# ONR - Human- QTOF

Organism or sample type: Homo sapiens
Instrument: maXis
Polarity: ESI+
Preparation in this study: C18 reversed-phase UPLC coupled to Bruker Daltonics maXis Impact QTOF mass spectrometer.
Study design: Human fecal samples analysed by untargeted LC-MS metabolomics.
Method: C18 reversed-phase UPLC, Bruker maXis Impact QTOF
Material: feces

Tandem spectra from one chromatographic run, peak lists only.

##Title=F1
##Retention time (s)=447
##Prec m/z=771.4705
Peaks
ion 89.062: 2
ion 121.066: 1
ion 131.068: 1
ion 133.086: 2
ion 144.078: 1
ion 166.092: 2
ion 177.112: 1
ion 210.117: 1
ion 247.207: 1
ion 291.236: 2
ion 339.197: 1
ion 395.281: 1
ion 451.231: 2
ion 477.313: 1
ion 495.265: 1
ion 595.351: 1
ion 768.464: 2
ion 768.513: 2
ion 768.955: 1
ion 769.380: 1
ion 769.458: 3
ion 771.469: 100

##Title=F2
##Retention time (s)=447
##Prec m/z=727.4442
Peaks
ion 89.061: 2
ion 121.065: 1
ion 124.082: 1
ion 133.087: 3
ion 144.081: 1
ion 147.082: 1
ion 149.094: 1
ion 166.090: 1
ion 171.102: 1
ion 177.112: 2
ion 210.122: 1
ion 227.129: 1
ion 247.209: 2
ion 291.233: 2
ion 292.239: 1
ion 407.206: 1
ion 451.236: 1
ion 724.440: 2
ion 724.492: 2
ion 724.935: 1
ion 725.432: 3
ion 727.442: 100

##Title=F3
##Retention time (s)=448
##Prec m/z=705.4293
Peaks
ion 89.062: 1
ion 121.068: 1
ion 124.081: 1
ion 133.086: 2
ion 144.077: 1
ion 149.096: 1
ion 165.091: 1
ion 177.115: 1
ion 221.140: 1
ion 247.208: 2
ion 291.235: 1
ion 369.196: 1
ion 407.208: 1
ion 451.235: 1
ion 495.265: 1
ion 639.379: 1
ion 662.373: 1
ion 702.417: 1
ion 702.918: 1
ion 703.416: 1
ion 705.428: 100

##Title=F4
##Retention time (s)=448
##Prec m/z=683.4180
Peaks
ion 89.062: 2
ion 121.067: 1
ion 124.082: 1
ion 133.087: 2
ion 135.117: 1
ion 144.077: 1
ion 165.093: 1
ion 175.099: 1
ion 177.113: 1
ion 209.118: 1
ion 227.129: 1
ion 247.207: 2
ion 291.235: 1
ion 451.236: 1
ion 495.261: 1
ion 640.366: 1
ion 641.359: 1
ion 680.377: 1
ion 680.414: 1
ion 680.456: 2
ion 681.423: 3
ion 683.415: 100

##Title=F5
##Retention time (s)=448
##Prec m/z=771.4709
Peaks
ion 359.298: 14
ion 360.302: 4
ion 399.291: 100
ion 400.294: 16
ion 415.256: 5
ion 433.268: 4
ion 755.534: 8
ion 756.541: 4
ion 771.468: 24

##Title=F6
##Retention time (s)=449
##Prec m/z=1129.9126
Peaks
ion 195.139: 3
ion 323.277: 5
ion 341.287: 14
ion 342.291: 4
ion 359.298: 100
ion 360.301: 27
ion 361.305: 3

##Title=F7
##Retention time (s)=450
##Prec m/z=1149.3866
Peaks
ion 341.286: 4
ion 357.282: 3
ion 359.298: 35
ion 360.302: 9
ion 399.291: 100
ion 400.294: 21
ion 401.297: 3
ion 557.417: 5
ion 557.917: 3
ion 736.563: 4
ion 737.064: 4
ion 755.537: 11
ion 756.541: 5
ion 772.585: 3
ion 773.086: 3
ion 773.552: 6
ion 774.552: 3

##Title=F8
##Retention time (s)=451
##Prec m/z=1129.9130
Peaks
ion 149.134: 3
ion 195.139: 3
ion 263.203: 3
ion 323.276: 5
ion 341.287: 15
ion 342.290: 4
ion 359.298: 100
ion 360.301: 29
ion 361.304: 3

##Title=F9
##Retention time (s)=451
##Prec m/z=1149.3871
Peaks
ion 341.286: 4
ion 357.282: 3
ion 359.297: 32
ion 360.302: 8
ion 399.291: 100
ion 400.295: 22
ion 557.416: 5
ion 557.918: 3
ion 736.563: 4
ion 737.064: 4
ion 755.536: 10
ion 756.540: 5
ion 773.549: 6
ion 774.550: 3

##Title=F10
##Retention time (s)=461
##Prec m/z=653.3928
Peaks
ion 109.102: 1
ion 133.104: 1
ion 135.117: 1
ion 147.115: 1
ion 171.101: 1
ion 175.149: 1
ion 211.106: 1
ion 227.128: 1
ion 291.200: 1
ion 351.175: 1
ion 354.268: 1
ion 465.298: 1
ion 469.296: 1
ion 595.382: 3
ion 596.390: 1
ion 636.440: 1
ion 650.454: 2
ion 651.416: 7
ion 651.481: 3
ion 653.392: 100

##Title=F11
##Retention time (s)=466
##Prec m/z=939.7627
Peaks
ion 339.223: 13
ion 345.241: 18
ion 357.234: 28
ion 358.238: 5
ion 375.246: 14
ion 639.493: 100
ion 640.497: 41
ion 641.498: 9

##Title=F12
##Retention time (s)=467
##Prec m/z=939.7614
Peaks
ion 339.225: 20
ion 340.232: 3
ion 343.224: 8
ion 345.242: 13
ion 355.218: 6
ion 357.234: 37
ion 358.238: 7
ion 375.246: 22
ion 503.344: 3
ion 637.478: 14
ion 638.479: 6
ion 639.395: 3
ion 639.490: 100
ion 640.496: 37
ion 641.497: 8
ion 937.555: 5

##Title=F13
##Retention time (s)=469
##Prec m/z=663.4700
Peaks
ion 343.226: 29
ion 363.285: 27
ion 605.425: 100
ion 606.434: 26
ion 660.378: 38
ion 660.459: 19
ion 661.358: 22
ion 661.432: 76

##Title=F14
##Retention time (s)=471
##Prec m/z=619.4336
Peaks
ion 125.992: 5
ion 289.945: 7
ion 311.946: 4
ion 321.244: 13
ion 331.956: 12
ion 333.950: 5
ion 351.965: 8
ion 353.956: 4
ion 393.974: 19
ion 413.980: 16
ion 415.974: 14
ion 455.991: 19
ion 457.991: 7
ion 475.998: 23
ion 477.993: 36
ion 478.994: 4
ion 540.010: 100
ion 541.015: 7
ion 558.023: 27
ion 561.402: 26
ion 562.405: 11
ion 617.379: 4

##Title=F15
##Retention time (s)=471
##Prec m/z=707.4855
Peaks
ion 321.255: 1
ion 641.384: 2
ion 642.386: 1
ion 647.396: 1
ion 649.456: 2
ion 650.456: 2
ion 704.430: 1
ion 704.489: 1
ion 705.446: 2
ion 707.490: 100

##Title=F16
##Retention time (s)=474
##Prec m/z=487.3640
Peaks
ion 107.087: 1
ion 217.064: 1
ion 321.276: 2
ion 343.226: 1
ion 429.327: 1
ion 443.314: 1
ion 484.359: 1
ion 485.288: 1
ion 485.363: 15
ion 487.363: 100

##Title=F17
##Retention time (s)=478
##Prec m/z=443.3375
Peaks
ion 109.103: 1
ion 137.096: 2
ion 165.092: 46
ion 166.096: 4
ion 443.337: 100

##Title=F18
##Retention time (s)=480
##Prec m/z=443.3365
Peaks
ion 81.071: 1
ion 95.085: 1
ion 109.102: 1
ion 120.082: 1
ion 133.102: 1
ion 137.096: 1
ion 143.071: 1
ion 151.076: 2
ion 165.091: 18
ion 166.094: 1
ion 173.130: 1
ion 179.068: 2
ion 205.124: 2
ion 215.181: 1
ion 259.038: 2
ion 315.099: 1
ion 317.201: 1
ion 333.107: 1
ion 345.182: 1
ion 389.174: 1
ion 441.337: 1
ion 443.337: 100

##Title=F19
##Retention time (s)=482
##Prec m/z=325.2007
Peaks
ion 125.095: 11
ion 186.222: 59
ion 269.138: 10
ion 325.201: 100

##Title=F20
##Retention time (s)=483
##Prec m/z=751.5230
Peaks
ion 125.097: 1
ion 133.088: 1
ion 165.089: 1
ion 177.033: 1
ion 207.135: 1
ion 227.128: 1
ion 245.149: 1
ion 253.143: 1
ion 306.080: 1
ion 357.281: 1
ion 445.234: 7
ion 446.237: 1
ion 471.348: 2
ion 472.351: 1
ion 592.437: 1
ion 748.432: 1
ion 748.511: 1
ion 749.452: 4
ion 749.568: 1
ion 751.522: 100

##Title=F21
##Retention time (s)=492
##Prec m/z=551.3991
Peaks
ion 81.073: 8
ion 95.086: 11
ion 131.002: 26
ion 149.013: 17
ion 197.121: 40
ion 206.125: 27
ion 223.046: 6
ion 243.144: 23
ion 263.239: 11
ion 319.196: 37
ion 320.201: 10
ion 337.207: 75
ion 337.277: 11
ion 338.211: 12
ion 355.219: 8
ion 374.260: 100
ion 374.760: 58
ion 375.263: 15
ion 393.231: 9
ion 509.283: 20
ion 548.367: 15
ion 549.376: 28

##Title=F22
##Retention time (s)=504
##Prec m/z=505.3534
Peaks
ion 133.103: 5
ion 147.114: 6
ion 149.095: 7
ion 165.091: 8
ion 187.141: 6
ion 193.122: 7
ion 211.096: 6
ion 245.049: 7
ion 281.169: 6
ion 465.340: 7
ion 502.362: 13
ion 503.297: 12
ion 503.338: 24
ion 503.454: 6
ion 505.351: 100

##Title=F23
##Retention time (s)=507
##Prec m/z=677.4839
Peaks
ion 135.117: 3
ion 139.075: 3
ion 148.080: 3
ion 163.076: 3
ion 165.098: 3
ion 674.457: 4
ion 675.361: 5
ion 675.414: 11
ion 675.443: 12
ion 677.484: 100

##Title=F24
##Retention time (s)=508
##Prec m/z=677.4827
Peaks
ion 166.087: 3
ion 273.164: 3
ion 331.224: 3
ion 389.269: 3
ion 674.428: 5
ion 674.472: 4
ion 675.423: 14
ion 677.483: 100

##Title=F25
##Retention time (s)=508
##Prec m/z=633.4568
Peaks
ion 167.103: 2
ion 197.080: 2
ion 311.297: 2
ion 333.167: 4
ion 353.231: 8
ion 630.407: 5
ion 630.450: 4
ion 631.406: 7
ion 631.455: 14
ion 633.457: 100

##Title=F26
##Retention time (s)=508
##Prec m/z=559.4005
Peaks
ion 121.102: 6
ion 187.149: 5
ion 261.148: 12
ion 498.362: 6
ion 543.405: 12
ion 556.379: 8
ion 557.382: 48
ion 559.399: 100

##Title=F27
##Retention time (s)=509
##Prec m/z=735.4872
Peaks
ion 331.220: 3
ion 407.284: 2
ion 437.216: 2
ion 677.485: 3
ion 701.403: 1
ion 732.459: 4
ion 733.474: 7
ion 735.488: 100

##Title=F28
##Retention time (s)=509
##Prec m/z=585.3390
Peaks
ion 95.085: 14
ion 109.100: 14
ion 123.042: 11
ion 177.113: 12
ion 182.063: 14
ion 206.064: 27
ion 215.179: 12
ion 232.045: 38
ion 250.051: 19
ion 272.115: 13
ion 307.076: 100
ion 308.079: 12
ion 317.174: 16
ion 328.177: 13
ion 464.299: 25
ion 492.296: 15
ion 554.358: 13
ion 565.388: 14
ion 582.382: 21
ion 582.448: 15
ion 583.339: 20
ion 583.393: 34

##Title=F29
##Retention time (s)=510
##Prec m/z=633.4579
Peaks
ion 283.266: 2
ion 333.171: 2
ion 353.229: 5
ion 630.430: 3
ion 631.449: 12
ion 633.459: 100

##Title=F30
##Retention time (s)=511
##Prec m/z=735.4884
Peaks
ion 95.086: 4
ion 193.121: 2
ion 237.073: 2
ion 310.133: 2
ion 353.258: 3
ion 379.281: 4
ion 409.223: 3
ion 580.381: 2
ion 669.418: 3
ion 732.429: 3
ion 733.449: 12
ion 735.487: 100

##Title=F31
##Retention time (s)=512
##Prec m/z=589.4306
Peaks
ion 153.090: 2
ion 176.993: 3
ion 187.149: 3
ion 281.135: 2
ion 313.280: 2
ion 317.172: 4
ion 411.364: 40
ion 412.368: 9
ion 413.365: 3
ion 425.254: 2
ion 429.378: 2
ion 443.259: 2
ion 519.256: 2
ion 553.347: 2
ion 554.375: 4
ion 555.372: 3
ion 571.418: 2
ion 586.417: 5
ion 587.389: 6
ion 587.429: 9
ion 587.552: 14
ion 589.432: 100

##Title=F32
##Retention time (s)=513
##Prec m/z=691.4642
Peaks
ion 97.100: 3
ion 267.062: 4
ion 473.340: 3
ion 577.340: 3
ion 688.464: 5
ion 689.474: 13
ion 691.466: 100

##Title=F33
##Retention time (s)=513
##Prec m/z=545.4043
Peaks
ion 109.068: 2
ion 121.103: 2
ion 140.069: 2
ion 269.227: 2
ion 277.188: 2
ion 281.138: 2
ion 431.289: 2
ion 543.338: 4
ion 545.404: 100

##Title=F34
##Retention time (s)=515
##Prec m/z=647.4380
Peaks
ion 169.047: 5
ion 279.234: 5
ion 307.158: 5
ion 337.232: 5
ion 480.337: 5
ion 529.334: 9
ion 531.367: 11
ion 644.418: 6
ion 645.407: 18
ion 645.446: 16
ion 647.435: 100

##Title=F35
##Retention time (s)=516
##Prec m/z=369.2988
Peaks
ion 317.212: 3
ion 369.297: 100

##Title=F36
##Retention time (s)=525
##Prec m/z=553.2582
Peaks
ion 298.353: 3
ion 419.183: 4
ion 550.630: 100
ion 551.393: 4
ion 551.635: 51
ion 553.259: 68

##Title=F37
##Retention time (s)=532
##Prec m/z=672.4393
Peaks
ion 123.116: 4
ion 177.112: 4
ion 486.361: 3
ion 669.442: 4
ion 670.442: 6
ion 672.436: 100

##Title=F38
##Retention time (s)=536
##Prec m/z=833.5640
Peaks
ion 140.068: 3
ion 184.070: 9
ion 209.117: 3
ion 301.213: 3
ion 303.169: 4
ion 341.158: 3
ion 386.309: 4
ion 400.320: 3
ion 418.337: 8
ion 419.344: 3
ion 485.363: 3
ion 579.432: 4
ion 674.463: 4
ion 675.464: 4
ion 830.521: 8
ion 831.523: 11
ion 833.563: 100

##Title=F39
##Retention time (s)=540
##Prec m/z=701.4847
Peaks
ion 291.157: 1
ion 306.280: 6
ion 307.286: 2
ion 363.223: 2
ion 401.226: 1
ion 698.479: 2
ion 699.443: 5
ion 699.482: 4
ion 701.483: 100

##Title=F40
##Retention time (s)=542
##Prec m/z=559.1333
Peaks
ion 95.087: 5
ion 163.149: 5
ion 223.060: 5
ion 227.038: 6
ion 261.143: 6
ion 287.009: 4
ion 295.144: 4
ion 313.273: 4
ion 319.222: 4
ion 357.064: 8
ion 557.311: 4
ion 557.367: 6
ion 557.458: 4
ion 559.132: 100

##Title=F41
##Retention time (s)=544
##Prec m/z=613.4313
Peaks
ion 137.059: 2
ion 140.070: 3
ion 221.082: 2
ion 277.149: 2
ion 283.261: 8
ion 284.266: 3
ion 317.173: 10
ion 318.175: 2
ion 319.231: 2
ion 321.243: 2
ion 327.227: 10
ion 328.233: 12
ion 329.234: 2
ion 427.358: 4
ion 545.339: 2
ion 596.550: 2
ion 610.363: 3
ion 610.431: 4
ion 610.590: 2
ion 611.344: 3
ion 611.424: 11
ion 613.430: 100

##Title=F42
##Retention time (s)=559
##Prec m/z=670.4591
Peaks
ion 181.083: 5
ion 184.891: 5
ion 311.292: 10
ion 312.299: 8
ion 357.278: 4
ion 526.509: 6
ion 637.438: 5
ion 653.490: 4
ion 667.466: 13
ion 667.644: 9
ion 670.457: 100

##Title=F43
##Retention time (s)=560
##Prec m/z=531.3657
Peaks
ion 158.961: 5
ion 195.100: 13
ion 197.080: 5
ion 229.143: 4
ion 251.123: 5
ion 473.266: 5
ion 529.349: 4
ion 529.413: 39
ion 531.367: 100

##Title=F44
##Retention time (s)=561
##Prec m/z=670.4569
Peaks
ion 109.102: 3
ion 283.263: 6
ion 311.291: 11
ion 312.296: 6
ion 531.371: 4
ion 637.441: 3
ion 667.438: 5
ion 667.637: 4
ion 668.762: 3
ion 670.456: 100

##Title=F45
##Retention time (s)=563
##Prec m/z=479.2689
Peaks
ion 137.058: 5
ion 163.150: 6
ion 175.113: 6
ion 179.065: 6
ion 242.847: 6
ion 476.327: 5
ion 477.263: 8
ion 477.327: 9
ion 479.269: 100

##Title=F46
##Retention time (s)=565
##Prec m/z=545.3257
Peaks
ion 123.042: 17
ion 209.075: 13
ion 295.192: 14
ion 542.378: 13
ion 543.380: 32
ion 545.324: 100

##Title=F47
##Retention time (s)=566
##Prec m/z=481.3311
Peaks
ion 95.086: 7
ion 123.046: 5
ion 137.058: 5
ion 167.103: 6
ion 179.108: 5
ion 339.228: 100
ion 340.232: 20
ion 421.313: 5
ion 479.263: 8
ion 479.307: 7
ion 479.345: 8

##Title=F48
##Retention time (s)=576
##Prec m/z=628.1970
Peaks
ion 167.055: 8
ion 207.029: 8
ion 223.063: 67
ion 224.065: 9
ion 225.044: 20
ion 266.999: 7
ion 268.991: 8
ion 281.052: 20
ion 283.048: 10
ion 285.011: 34
ion 286.008: 17
ion 297.080: 8
ion 299.062: 29
ion 300.064: 17
ion 301.058: 8
ion 341.017: 21
ion 355.070: 100
ion 356.072: 44
ion 357.075: 16
ion 359.032: 25
ion 371.102: 22
ion 625.037: 12

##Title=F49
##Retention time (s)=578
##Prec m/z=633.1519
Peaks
ion 82.947: 4
ion 137.058: 5
ion 175.112: 4
ion 223.064: 10
ion 224.064: 4
ion 305.175: 5
ion 311.154: 4
ion 335.189: 4
ion 355.062: 6
ion 355.259: 4
ion 356.075: 6
ion 357.068: 9
ion 507.372: 5
ion 573.376: 8
ion 630.488: 8
ion 631.423: 12
ion 631.448: 12
ion 631.493: 9
ion 633.149: 100

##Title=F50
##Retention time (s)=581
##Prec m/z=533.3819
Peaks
ion 137.054: 4
ion 195.098: 8
ion 203.102: 4
ion 251.126: 5
ion 282.277: 7
ion 339.292: 6
ion 531.365: 8
ion 531.427: 8
ion 533.380: 100

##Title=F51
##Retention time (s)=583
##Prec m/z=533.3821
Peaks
ion 133.101: 2
ion 177.055: 5
ion 195.098: 11
ion 249.110: 2
ion 249.144: 2
ion 251.125: 4
ion 339.292: 4
ion 531.335: 4
ion 531.373: 7
ion 531.438: 6
ion 533.381: 100

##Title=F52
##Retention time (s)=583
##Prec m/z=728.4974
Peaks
ion 181.081: 2
ion 309.225: 2
ion 339.283: 2
ion 414.294: 5
ion 533.382: 3
ion 685.441: 2
ion 725.477: 4
ion 725.527: 4
ion 726.816: 2
ion 728.498: 100

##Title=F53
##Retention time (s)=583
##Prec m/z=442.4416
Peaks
ion 95.087: 6
ion 119.087: 5
ion 121.100: 8
ion 132.990: 4
ion 135.116: 5
ion 173.130: 4
ion 181.082: 5
ion 184.888: 10
ion 237.120: 5
ion 442.444: 100

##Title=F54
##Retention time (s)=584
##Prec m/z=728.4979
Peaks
ion 339.263: 2
ion 340.274: 2
ion 414.300: 4
ion 725.523: 3
ion 726.533: 2
ion 728.499: 100

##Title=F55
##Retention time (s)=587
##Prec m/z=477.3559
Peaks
ion 462.410: 50
ion 463.409: 11
ion 475.408: 8
ion 477.356: 100

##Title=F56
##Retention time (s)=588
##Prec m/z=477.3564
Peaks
ion 123.040: 6
ion 123.081: 5
ion 184.887: 6
ion 249.066: 5
ion 305.132: 11
ion 306.137: 12
ion 307.122: 6
ion 361.193: 12
ion 362.194: 22
ion 363.199: 7
ion 418.257: 9
ion 462.409: 66
ion 463.416: 14
ion 475.331: 9
ion 475.416: 12
ion 477.355: 100

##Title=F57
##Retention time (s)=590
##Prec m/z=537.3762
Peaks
ion 282.278: 7
ion 495.301: 100
ion 496.304: 27
ion 497.307: 5
ion 537.378: 22

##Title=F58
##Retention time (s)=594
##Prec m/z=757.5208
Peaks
ion 157.092: 3
ion 184.073: 5
ion 197.081: 3
ion 211.095: 3
ion 269.136: 3
ion 389.252: 3
ion 587.417: 3
ion 754.567: 3
ion 755.491: 4
ion 755.545: 5
ion 755.653: 3
ion 757.521: 100

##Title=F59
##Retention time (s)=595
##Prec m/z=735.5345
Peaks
ion 107.087: 10
ion 264.266: 19
ion 265.251: 15
ion 282.280: 53
ion 300.290: 24
ion 414.298: 10
ion 445.328: 10
ion 454.290: 17
ion 536.503: 34
ion 537.524: 10
ion 554.515: 100
ion 555.520: 34
ion 556.525: 9
ion 572.528: 28
ion 573.533: 27
ion 716.534: 13
ion 732.514: 27
ion 733.499: 24

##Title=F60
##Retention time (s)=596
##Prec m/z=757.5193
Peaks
ion 171.098: 1
ion 227.129: 1
ion 284.810: 2
ion 476.281: 2
ion 755.442: 2
ion 755.537: 3
ion 757.520: 100

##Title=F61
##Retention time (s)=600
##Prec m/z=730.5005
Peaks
ion 153.127: 4
ion 197.082: 5
ion 235.134: 4
ion 319.232: 4
ion 337.256: 8
ion 401.307: 5
ion 412.282: 10
ion 413.286: 5
ion 693.517: 6
ion 694.521: 4
ion 727.497: 7
ion 728.490: 5
ion 728.537: 5
ion 730.502: 100

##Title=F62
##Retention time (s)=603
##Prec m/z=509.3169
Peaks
ion 121.102: 6
ion 149.099: 6
ion 184.892: 9
ion 351.163: 5
ion 488.433: 6
ion 507.331: 9
ion 509.316: 100

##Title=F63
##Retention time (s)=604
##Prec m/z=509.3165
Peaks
ion 83.086: 7
ion 142.939: 7
ion 163.072: 7
ion 184.889: 13
ion 237.108: 5
ion 267.115: 5
ion 427.315: 6
ion 506.351: 5
ion 506.428: 5
ion 507.331: 10
ion 509.314: 100
